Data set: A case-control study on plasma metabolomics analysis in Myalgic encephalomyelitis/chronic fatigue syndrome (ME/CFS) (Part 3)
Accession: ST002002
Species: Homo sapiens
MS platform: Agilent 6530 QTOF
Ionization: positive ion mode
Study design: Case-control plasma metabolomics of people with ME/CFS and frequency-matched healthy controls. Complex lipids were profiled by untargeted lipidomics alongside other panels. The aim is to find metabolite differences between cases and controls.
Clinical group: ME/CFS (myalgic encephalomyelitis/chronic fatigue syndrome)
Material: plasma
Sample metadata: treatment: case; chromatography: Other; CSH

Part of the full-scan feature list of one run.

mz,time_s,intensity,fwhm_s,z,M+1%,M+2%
242.120,704,5.3e3,8,-,-,-
161.132,704,4.8e3,5,-,-,-
350.258,704,2.5e3,4,-,-,-
390.278,704,2.4e3,3,-,-,-
745.625,704,9.8e3,7,1,57,27
300.146,704,5.7e3,3,-,-,-
285.257,704,4.8e3,6,-,-,-
259.240,704,4.0e3,5,-,-,-
257.227,704,4.0e3,3,-,-,-
233.223,704,3.0e3,8,-,-,-
159.028,704,3.0e3,8,-,-,-
217.196,704,2.4e3,5,-,-,-
393.288,705,7.1e3,7,-,-,-
753.719,705,6.5e3,11,-,-,-
738.706,705,5.9e3,12,-,-,-
386.377,705,5.7e3,5,-,-,-
219.208,705,5.1e3,6,-,-,-
1494.265,705,4.2e3,5,1,122,86
664.457,705,3.4e3,10,-,-,-
273.256,705,3.3e3,4,-,-,-
245.223,705,2.7e3,4,-,-,-
450.349,705,2.3e3,5,-,-,-
205.190,705,4.7e3,2,-,-,-
261.143,705,2.6e3,7,-,-,-
419.314,706,2.2e3,7,-,-,-
368.269,706,4.9e3,16,-,-,-
194.121,706,2.3e3,6,-,-,-
352.248,707,8.5e3,10,1,38,-
242.223,707,3.6e3,3,-,-,-
853.806,707,2.6e3,3,-,-,-
136.065,707,4.0e3,6,-,-,-
1432.357,707,3.3e3,9,-,-,-
579.294,707,2.7e3,3,-,-,-
960.832,707,2.5e3,8,-,-,-
876.797,707,2.3e3,8,1,64,-
236.166,708,4.3e3,12,-,-,-
188.056,708,4.0e3,19,-,-,-
752.561,708,3.1e3,4,-,-,-
961.825,708,2.8e3,4,1,56,-
908.863,708,8.8e3,4,1,62,20
